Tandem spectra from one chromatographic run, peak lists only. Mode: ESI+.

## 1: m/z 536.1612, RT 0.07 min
147.0647,"35";
149.0440,"567";
167.0544,"137";
221.0829,"105";
223.0623,"104";
225.0419,"41";
239.0934,"57";
281.0496,"777";
299.0602,"1000";
326.9641,"54";
341.0162,"95";
344.9741,"224";
359.0266,"139";
415.0343,"479"

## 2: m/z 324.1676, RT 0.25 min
91.9042,"18";
128.9528,"191";
142.1207,"19";
177.0437,"55";
184.8875,"196";
210.8948,"18";
212.0672,"18";
227.9249,"28";
229.9231,"31";
239.0781,"34";
253.0943,"416";
267.0973,"36";
278.8108,"81";
280.1161,"68";
281.1249,"64";
281.9717,"27";
283.1421,"40";
283.9844,"29";
288.8062,"23";
301.8293,"36";
322.0141,"102";
324.1673,"1000"

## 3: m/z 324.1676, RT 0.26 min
142.0611,"160";
238.8510,"163";
240.1348,"161";
252.3111,"134";
253.1421,"774";
255.2023,"110";
262.8382,"147";
264.0999,"226";
264.8223,"134";
266.2509,"162";
267.1475,"167";
268.1389,"149";
279.0564,"992";
280.1009,"758";
281.1301,"446";
282.2455,"113";
283.0942,"321";
295.1287,"153";
297.1452,"293";
305.2920,"109";
306.2035,"729";
307.2441,"1000"

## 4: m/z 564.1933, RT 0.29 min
299.2437,"199";
341.3515,"196";
364.2973,"171";
434.2737,"164";
435.2350,"138";
452.0914,"245";
466.1763,"225";
476.5541,"270";
477.3831,"376";
478.1647,"223";
479.1702,"500";
490.6813,"223";
494.2889,"392";
501.9507,"140";
504.8090,"326";
519.5858,"458";
520.7118,"678";
534.0929,"137";
537.3644,"247";
542.3328,"162";
546.2377,"1000";
547.3508,"799"

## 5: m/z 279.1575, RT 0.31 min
135.0945,"39";
149.0939,"294";
158.8894,"35";
167.1163,"111";
168.0885,"33";
179.1739,"42";
192.1197,"45";
193.1252,"151";
194.1030,"36";
205.0609,"1000";
206.9886,"141";
208.0588,"480";
219.1985,"195";
221.2400,"44";
234.2769,"119";
235.1515,"270";
236.1902,"344";
237.9976,"54";
243.1755,"67";
261.2297,"405";
262.1681,"238"

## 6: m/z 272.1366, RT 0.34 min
98.9749,"74";
158.0214,"60";
184.0368,"34";
185.0448,"51";
186.0525,"76";
212.0678,"1000";
228.0867,"259";
229.0452,"37";
229.0947,"815";
272.1372,"367"

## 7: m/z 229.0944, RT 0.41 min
139.9872,"52";
140.9951,"275";
144.0186,"311";
154.0029,"193";
158.0216,"56";
159.0056,"1000";
160.0371,"112";
162.0290,"159";
167.0108,"42";
169.0262,"271";
170.0340,"39";
172.0252,"92";
176.0082,"83";
185.0235,"68";
185.0450,"966";
186.0529,"93";
187.0366,"400";
188.0683,"163";
195.0165,"54";
197.0322,"328";
212.0681,"263";
229.0955,"491"

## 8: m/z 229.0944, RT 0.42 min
185.0675,"148";
186.0102,"33";
187.9452,"177";
211.0599,"66";
212.0574,"1000";
212.8782,"33"

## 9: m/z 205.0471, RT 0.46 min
103.0699,"42";
107.1438,"33";
121.1126,"38";
144.9073,"57";
149.0613,"77";
161.0403,"271";
163.1804,"132";
163.9655,"1000";
169.1433,"43";
170.0532,"45";
177.0706,"81";
182.0379,"48";
187.1087,"139";
188.1593,"221";
190.1247,"46"

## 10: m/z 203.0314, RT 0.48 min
114.0693,"402";
116.0528,"38";
142.1397,"304";
143.0506,"115";
159.0703,"107";
161.0510,"64";
161.9131,"1000";
171.0536,"38";
184.1935,"124";
185.1247,"113";
186.1812,"51"

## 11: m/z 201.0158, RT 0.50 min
113.1228,"32";
114.1494,"192";
157.1236,"30";
158.1249,"31";
159.8873,"1000";
183.0409,"108";
184.1391,"48"

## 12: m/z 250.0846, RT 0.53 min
179.1454,"83";
190.0868,"57";
204.9792,"98";
206.0544,"721";
207.0150,"1000";
207.8564,"110";
208.9728,"35";
232.2329,"224";
233.0591,"55"

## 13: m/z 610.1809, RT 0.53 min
149.0439,"410";
167.0544,"85";
221.0828,"532";
225.0413,"65";
239.0934,"243";
266.9972,"147";
268.9758,"55";
281.0497,"276";
285.0080,"1000";
299.0602,"420";
326.9645,"31";
344.9743,"121";
355.0678,"877";
400.9825,"254";
415.0336,"62";
418.9919,"153";
425.3223,"33"

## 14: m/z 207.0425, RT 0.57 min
95.1274,"56";
97.0109,"80";
121.1628,"79";
123.1090,"93";
130.1109,"142";
131.1216,"88";
133.0756,"58";
135.1304,"303";
137.1271,"121";
147.0590,"248";
149.1621,"562";
151.1507,"269";
161.1260,"163";
162.1548,"128";
163.1497,"446";
164.1107,"153";
165.0996,"278";
165.9859,"279";
170.0475,"68";
176.8971,"75";
189.1524,"1000";
190.0873,"375"

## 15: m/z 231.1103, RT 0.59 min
142.9903,"43";
143.0107,"62";
146.0341,"288";
160.0370,"74";
161.0009,"164";
161.0209,"45";
162.0526,"48";
164.0445,"132";
171.0218,"43";
174.0429,"63";
174.0488,"61";
178.0237,"102";
187.0404,"137";
187.0603,"1000";
188.0682,"63";
189.0318,"59";
190.0838,"116";
197.0321,"55";
199.0273,"59";
214.0835,"284";
229.0468,"80";
231.1102,"707"

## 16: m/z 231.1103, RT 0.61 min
159.0230,"46";
173.0724,"46";
174.0515,"171";
175.0643,"35";
186.9258,"641";
188.0258,"148";
189.1086,"37";
190.0429,"393";
204.0881,"43";
213.1315,"63";
214.0196,"1000";
214.8822,"46"

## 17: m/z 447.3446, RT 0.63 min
99.1269,"250";
141.0302,"603";
149.0401,"82";
167.1063,"45";
281.2083,"31";
288.1510,"58";
289.1273,"1000";
307.1679,"417";
343.0663,"91";
348.1349,"31";
359.0368,"102";
384.1252,"64";
386.9994,"141";
401.7556,"33";
402.6850,"49";
405.0118,"54";
406.0338,"34";
416.6707,"36";
419.7712,"31";
429.3531,"171";
430.2086,"182";
431.1372,"604"

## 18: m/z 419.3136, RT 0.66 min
127.1063,"667";
149.0470,"134";
167.0906,"34";
265.3250,"46";
274.3450,"152";
275.1527,"1000";
293.1524,"420";
315.9794,"46";
327.3025,"45";
331.0318,"39";
345.0489,"35";
356.2073,"67";
359.2290,"96";
374.9683,"178";
377.9215,"36";
395.9128,"41";
401.1341,"258";
402.2080,"113";
403.2345,"37"

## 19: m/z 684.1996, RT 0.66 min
149.0439,"274";
167.0551,"59";
221.0827,"307";
223.0612,"45";
225.0415,"296";
239.0934,"180";
281.0496,"117";
285.0077,"194";
299.0600,"139";
341.0157,"559";
355.0678,"569";
359.0265,"1000";
400.9826,"75";
418.9948,"53";
429.0867,"349";
474.9958,"52"

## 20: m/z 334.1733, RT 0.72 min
96.9586,"94";
167.1908,"58";
202.0974,"82";
204.1637,"99";
231.2000,"293";
246.1301,"354";
247.1967,"51";
252.0909,"54";
257.1107,"57";
258.2173,"68";
263.1895,"67";
271.0052,"103";
274.1695,"1000";
275.0914,"291";
276.1996,"58";
289.1962,"178";
290.0922,"127";
291.1725,"154";
292.9224,"474";
299.1648,"138";
316.1534,"411";
317.1375,"297"

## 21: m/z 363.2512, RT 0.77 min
99.0984,"336";
139.0836,"31";
148.9933,"277";
205.0966,"213";
209.1981,"36";
224.2241,"31";
247.0381,"1000";
265.2627,"140";
300.2770,"38";
303.1062,"106";
305.3193,"44";
318.2404,"53";
319.1264,"75";
320.3371,"69";
321.9544,"71";
327.0625,"54";
336.1978,"62";
345.2620,"176";
346.2643,"54"

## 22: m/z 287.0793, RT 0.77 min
97.0046,"37";
177.0665,"1000";
201.0156,"36";
205.0469,"280";
225.0134,"32";
227.0289,"70";
227.0786,"146"

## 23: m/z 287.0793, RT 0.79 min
175.0446,"46";
177.0521,"1000";
205.0307,"455";
213.0921,"42";
223.0569,"55";
226.9980,"855";
231.1418,"94";
241.1420,"69";
243.1681,"122";
245.2036,"95";
245.9655,"305";
251.1460,"56";
258.1137,"32";
269.0368,"397";
270.2706,"321";
278.3356,"56"

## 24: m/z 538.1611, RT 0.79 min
149.0439,"922";
150.0429,"132";
151.0404,"205";
167.0546,"217";
221.0833,"168";
223.0628,"122";
225.0573,"88";
281.0494,"638";
282.0493,"267";
283.0468,"661";
299.0597,"909";
300.0599,"372";
301.0569,"1000";
328.9618,"78";
341.0173,"80";
343.0125,"117";
344.9731,"79";
346.9716,"299";
361.0231,"183";
415.0326,"153";
416.0332,"109";
417.0322,"759"

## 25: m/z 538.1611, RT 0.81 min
281.0227,"121";
282.0068,"60";
283.0292,"162";
505.1015,"358";
520.4885,"107";
521.1830,"1000"

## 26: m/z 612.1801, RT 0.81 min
149.0439,"254";
221.0831,"334";
223.0794,"157";
239.0940,"164";
241.0910,"57";
281.0509,"126";
283.0463,"108";
285.0074,"275";
286.0076,"103";
287.0044,"218";
299.0600,"157";
300.0630,"84";
301.0562,"143";
355.0679,"640";
356.0682,"332";
357.0656,"1000";
401.9823,"71";
402.9825,"161";
416.0357,"45";
417.0347,"101";
418.9871,"60";
420.9914,"121"

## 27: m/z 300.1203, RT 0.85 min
212.0827,"43";
229.0770,"1000";
230.0480,"31";
240.0967,"69";
255.2247,"72";
256.0948,"36";
257.0934,"243";
258.9333,"36";
271.1906,"48";
282.0345,"79";
283.1816,"146"

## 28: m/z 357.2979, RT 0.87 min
115.0576,"314";
133.0704,"130";
136.0640,"56";
192.1952,"40";
193.2137,"63";
227.0177,"173";
245.0879,"1000";
257.2580,"48";
269.1055,"33";
275.2190,"46";
286.1431,"95";
287.0854,"60";
297.1227,"59";
300.0979,"54";
311.8814,"57";
313.0453,"174";
314.1546,"46";
315.8422,"77";
330.9386,"48";
339.1300,"214";
340.0707,"66"

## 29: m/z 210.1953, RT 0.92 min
139.0939,"177";
149.9574,"259";
153.1639,"70";
165.1022,"1000";
167.1417,"86";
168.0697,"59";
192.1205,"91";
193.1241,"50"

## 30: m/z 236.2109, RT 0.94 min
122.0186,"88";
123.0796,"55";
138.1667,"55";
148.0524,"71";
151.1140,"243";
159.1854,"297";
162.0294,"76";
165.1354,"313";
166.1479,"54";
176.0977,"78";
177.1290,"163";
178.1890,"145";
179.1923,"409";
190.1476,"150";
191.1770,"1000";
192.0715,"813";
193.1727,"463";
194.0717,"355";
195.0507,"901";
201.0196,"93";
218.1592,"953";
219.1689,"452"

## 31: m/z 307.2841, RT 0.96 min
111.0782,"60";
135.1156,"54";
149.0309,"115";
153.2022,"155";
173.0922,"58";
177.0901,"74";
179.1868,"75";
193.1096,"78";
221.1211,"130";
230.9717,"67";
235.1277,"70";
236.0635,"187";
247.2253,"132";
249.1822,"114";
263.1098,"103";
264.0876,"290";
266.1014,"122";
271.1855,"187";
279.1858,"88";
280.1295,"49";
289.1844,"1000";
290.1357,"331"

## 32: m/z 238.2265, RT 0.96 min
116.9675,"19";
149.0128,"10";
153.0265,"187";
167.1533,"97";
171.0370,"35";
173.8675,"10";
178.0005,"8";
181.0320,"20";
187.8823,"13";
191.8779,"21";
195.0360,"8";
195.9295,"11";
196.0098,"35";
196.0385,"31";
196.8825,"9";
210.8971,"10";
214.8938,"74";
214.9288,"122";
224.8897,"19";
224.9241,"32";
229.9222,"86";
238.2267,"1000"

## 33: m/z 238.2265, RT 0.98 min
150.0761,"124";
153.0970,"374";
154.1359,"189";
163.8850,"252";
165.1716,"135";
175.0505,"162";
178.1209,"282";
178.9612,"288";
182.1660,"164";
192.1898,"129";
193.2091,"535";
194.1245,"588";
195.1226,"721";
196.2378,"755";
197.0423,"677";
197.9883,"254";
202.1676,"135";
210.1973,"263";
211.1646,"209";
212.1092,"145";
220.1457,"945";
221.1093,"1000"

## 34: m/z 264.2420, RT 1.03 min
113.0735,"62";
124.1077,"68";
138.1591,"78";
150.0291,"56";
164.1016,"84";
179.1628,"52";
180.0567,"57";
183.1360,"79";
190.1591,"52";
191.1436,"299";
193.2149,"1000";
204.1411,"56";
218.2292,"70";
220.1727,"196";
221.1622,"120";
223.0323,"244";
229.0200,"120";
237.0881,"82";
237.9988,"60";
246.1822,"581";
247.2141,"454";
255.2985,"86"

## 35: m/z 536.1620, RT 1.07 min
147.0648,"31";
149.0440,"564";
167.0544,"138";
221.0830,"128";
223.0620,"99";
225.0418,"41";
239.0932,"66";
281.0495,"711";
299.0600,"1000";
326.9635,"69";
341.0157,"101";
344.9743,"236";
359.0263,"158";
415.0342,"454"

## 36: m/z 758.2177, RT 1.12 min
106.8458,"82";
149.0440,"758";
167.0544,"182";
172.9935,"64";
184.0717,"120";
192.0478,"62";
221.0832,"451";
225.0409,"273";
239.0935,"228";
281.0491,"812";
285.0070,"114";
286.1415,"65";
299.0601,"1000";
341.0155,"484";
344.9740,"215";
355.0677,"466";
359.0262,"854";
392.4486,"64";
415.0344,"476";
429.0869,"134";
475.0088,"117";
578.0405,"73"

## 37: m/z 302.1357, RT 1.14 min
169.0260,"34";
171.0219,"41";
197.0321,"49";
203.0105,"37";
214.0635,"73";
229.0468,"246";
231.0624,"1000";
242.1124,"116";
259.0933,"40";
268.0848,"105";
300.0998,"437";
302.1360,"228"

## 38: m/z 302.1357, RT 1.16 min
231.0345,"1000";
231.9008,"35";
240.1471,"43";
242.1459,"72";
257.1271,"45";
258.1819,"57";
259.0766,"116";
260.9719,"110";
283.9765,"87";
285.2023,"116";
300.2011,"37"

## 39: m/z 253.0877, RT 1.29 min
59.0825,"106";
139.1712,"161";
151.1626,"101";
152.0719,"53";
157.1287,"68";
165.1299,"58";
176.9857,"78";
182.1331,"243";
189.2332,"75";
193.1591,"80";
194.9816,"234";
197.1894,"108";
207.1951,"222";
208.2581,"104";
209.0789,"178";
210.1020,"156";
211.1244,"97";
211.9767,"94";
217.2173,"297";
230.1630,"53";
235.1855,"1000";
236.2060,"80"

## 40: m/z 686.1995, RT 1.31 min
266.9514,"49";
341.0095,"72";
342.1375,"58";
343.0050,"105";
355.1856,"153";
356.2490,"55";
357.0426,"111";
371.0296,"38";
429.0760,"430";
430.0715,"272";
431.0479,"1000";
431.7116,"73";
447.2458,"75";
491.1981,"34";
501.4448,"53";
580.8901,"32";
668.4843,"59";
669.2421,"63"

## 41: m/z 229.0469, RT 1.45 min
89.1007,"186";
112.1124,"59";
130.0765,"51";
139.0591,"139";
141.0561,"168";
156.9120,"427";
167.1532,"50";
168.0746,"61";
169.0780,"185";
170.1800,"84";
176.0546,"98";
183.1780,"59";
184.0952,"136";
185.1232,"230";
186.0126,"215";
188.0008,"662";
193.2262,"105";
197.0404,"148";
201.0832,"84";
202.1127,"64";
211.2030,"577";
212.0192,"1000"

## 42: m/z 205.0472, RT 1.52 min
121.1323,"122";
135.0462,"61";
145.0725,"52";
149.0903,"70";
161.1420,"140";
163.9478,"1000";
177.2078,"50";
187.1027,"165";
188.1210,"64"

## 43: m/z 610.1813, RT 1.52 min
149.0441,"154";
167.0545,"35";
221.0830,"271";
239.0935,"138";
266.9963,"35";
281.0495,"153";
285.0080,"278";
299.0602,"193";
344.9743,"51";
355.0678,"1000";
400.9819,"100";
415.0347,"87";
418.9925,"78";
425.3227,"61"

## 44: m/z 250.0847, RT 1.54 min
136.1115,"11";
142.9904,"11";
145.0062,"10";
162.0144,"20";
162.0320,"8";
165.1379,"8";
171.0218,"16";
173.0373,"19";
179.1535,"15";
190.0454,"29";
191.1532,"24";
193.1689,"42";
204.0135,"16";
205.0090,"33";
206.0292,"55";
206.0948,"14";
207.0242,"211";
208.0746,"16";
233.0572,"7";
250.0844,"1000"

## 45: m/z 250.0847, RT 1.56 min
165.1354,"67";
174.2271,"66";
179.2080,"132";
193.1704,"461";
204.2558,"47";
205.0872,"127";
206.0661,"713";
207.0339,"1000";
208.1513,"131";
209.0436,"67";
231.1744,"34";
232.0830,"267";
233.1934,"43"

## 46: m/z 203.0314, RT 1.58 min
142.1394,"146";
142.9958,"82";
157.1007,"35";
159.0124,"41";
161.9420,"1000";
179.9402,"32";
185.1904,"113";
186.0832,"43"

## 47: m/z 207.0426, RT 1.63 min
81.0461,"51";
84.9352,"40";
91.0986,"82";
108.9816,"30";
113.1378,"47";
127.1035,"51";
133.0531,"42";
136.1411,"83";
137.1087,"278";
147.0687,"172";
149.0409,"31";
151.0875,"102";
160.1089,"152";
161.1534,"90";
162.1330,"99";
163.0026,"89";
164.0679,"226";
165.9508,"73";
174.9434,"46";
179.0959,"124";
189.1454,"1000";
189.9068,"122"

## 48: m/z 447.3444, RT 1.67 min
85.0575,"205";
141.0765,"747";
149.0012,"68";
275.1697,"34";
289.1355,"1000";
307.1430,"466";
384.0721,"36";
386.2860,"38";
387.0973,"56";
402.4571,"31";
429.1851,"210";
430.2721,"86";
431.1218,"591"

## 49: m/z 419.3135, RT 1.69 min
127.0673,"618";
148.9957,"111";
275.0627,"1000";
293.2240,"503";
359.1106,"37";
375.2771,"45";
401.0896,"204";
402.1562,"77"

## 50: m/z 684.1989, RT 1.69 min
149.0440,"310";
167.0543,"72";
221.0828,"340";
223.0626,"66";
225.0416,"275";
239.0935,"151";
267.0006,"40";
281.0497,"106";
285.0085,"210";
299.0596,"137";
341.0160,"594";
355.0674,"639";
359.0265,"1000";
400.9800,"87";
418.9960,"52";
429.0862,"346"

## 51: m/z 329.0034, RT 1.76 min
98.9837,"1000";
174.9909,"197";
176.9881,"120";
252.9960,"36";
268.2635,"38";
305.8607,"30"

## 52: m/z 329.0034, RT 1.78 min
174.9481,"87";
176.9692,"73";
250.9810,"596";
252.9763,"1000";
268.2894,"80";
269.0611,"77";
284.2321,"41";
285.0507,"36";
311.2098,"141";
312.1576,"32"

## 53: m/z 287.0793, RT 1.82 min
81.1003,"50";
127.0645,"35";
174.1270,"48";
177.1140,"1000";
178.1140,"37";
187.0638,"32";
205.0298,"257";
213.0160,"57";
223.0428,"46";
227.0127,"342";
229.0636,"41";
231.1406,"52";
242.2416,"49";
243.1497,"63";
244.0695,"72";
251.2679,"42";
269.1863,"352";
270.2484,"293"

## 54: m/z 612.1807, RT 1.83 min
149.0441,"230";
150.0418,"60";
221.0831,"323";
222.0830,"67";
223.0787,"133";
239.0933,"145";
241.0885,"81";
281.0486,"128";
283.0465,"93";
285.0081,"278";
287.0049,"216";
299.0596,"146";
300.0601,"87";
301.0578,"143";
346.9715,"62";
355.0678,"622";
356.0690,"274";
357.0653,"1000";
402.9791,"181";
416.0351,"54";
417.0346,"103";
420.9899,"70"

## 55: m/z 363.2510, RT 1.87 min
99.1244,"399";
148.9772,"206";
205.0017,"118";
247.0410,"1000";
261.0484,"32";
265.1028,"167";
303.0309,"46";
304.1073,"31";
310.3358,"30";
318.3453,"51";
320.6967,"43";
322.0547,"38";
327.1198,"32";
345.1555,"270";
346.2014,"60"

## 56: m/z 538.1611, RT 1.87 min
149.0440,"922";
150.0426,"124";
151.0411,"174";
167.0545,"210";
221.0813,"117";
223.0641,"135";
281.0497,"576";
282.0505,"279";
283.0468,"790";
299.0601,"973";
300.0603,"434";
301.0577,"1000";
328.9603,"79";
343.0106,"86";
344.9751,"111";
345.9742,"84";
346.9721,"293";
359.0260,"102";
361.0232,"199";
415.0325,"128";
416.0330,"131";
417.0330,"801"

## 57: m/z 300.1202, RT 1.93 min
123.0745,"40";
172.1632,"54";
186.1154,"42";
202.9554,"127";
209.1057,"32";
228.1065,"73";
228.9603,"1000";
237.2174,"75";
238.1698,"50";
240.1241,"417";
241.0959,"74";
242.2599,"42";
254.8749,"388";
256.0447,"128";
257.1202,"297";
259.0172,"206";
265.0628,"157";
273.0121,"66";
282.0439,"562";
283.1607,"708";
287.2662,"67";
298.2528,"346"

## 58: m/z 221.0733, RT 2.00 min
67.0866,"34";
104.0937,"70";
119.0106,"39";
126.9313,"78";
161.0499,"859";
162.1674,"125";
163.0718,"101";
164.1495,"92";
165.1366,"496";
175.2018,"632";
175.9560,"438";
177.0471,"88";
178.9067,"274";
179.9409,"714";
186.0269,"80";
189.1703,"95";
193.1161,"291";
203.1299,"1000";
204.0713,"53";
206.1893,"120"

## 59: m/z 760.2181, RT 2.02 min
281.0896,"936";
282.0666,"530";
283.1088,"295";
340.9973,"201";
355.1876,"235";
356.2507,"123";
357.1991,"101";
371.2731,"270";
429.1030,"487";
430.0056,"383";
431.1662,"767";
503.1313,"613";
504.2765,"307";
505.1334,"1000";
575.5971,"305";
652.7056,"132";
673.4059,"206";
693.5493,"146";
716.6654,"157";
734.2830,"142";
741.7921,"305";
742.4998,"658"

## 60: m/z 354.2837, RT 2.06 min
103.0553,"1000";
175.0897,"662";
269.1418,"38";
283.1887,"79";
295.9791,"64";
309.2857,"110";
311.2356,"67";
312.1484,"51";
312.9717,"65";
313.9970,"66";
319.3263,"39";
336.3117,"226";
337.2726,"491"

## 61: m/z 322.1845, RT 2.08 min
171.2202,"38";
249.2315,"32";
251.2266,"39";
259.1978,"48";
263.0896,"69";
277.1586,"1000";
278.0962,"54";
279.9300,"66";
280.9908,"82";
304.1320,"223";
305.1862,"101"

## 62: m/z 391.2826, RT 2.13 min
113.1006,"323";
148.9309,"1000";
166.9713,"267";
260.9240,"190";
279.1037,"964";
373.3162,"64"

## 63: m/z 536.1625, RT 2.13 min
149.0440,"549";
167.0544,"117";
221.0829,"124";
223.0619,"99";
225.0418,"31";
239.0930,"50";
281.0495,"740";
299.0601,"1000";
326.9638,"41";
341.0158,"90";
344.9741,"224";
359.0265,"147";
415.0341,"452"

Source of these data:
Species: Mus musculus
MS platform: LTQ Orbitrap Velos Pro
Preparation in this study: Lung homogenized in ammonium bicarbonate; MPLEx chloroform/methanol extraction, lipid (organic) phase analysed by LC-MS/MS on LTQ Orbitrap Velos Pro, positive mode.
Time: 1 days
Method: lipidomics LC-MS/MS positive mode, LTQ Orbitrap Velos Pro
Material: lung
Title: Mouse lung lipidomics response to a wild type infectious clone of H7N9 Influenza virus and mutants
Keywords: omics, lipidomics, H7N9
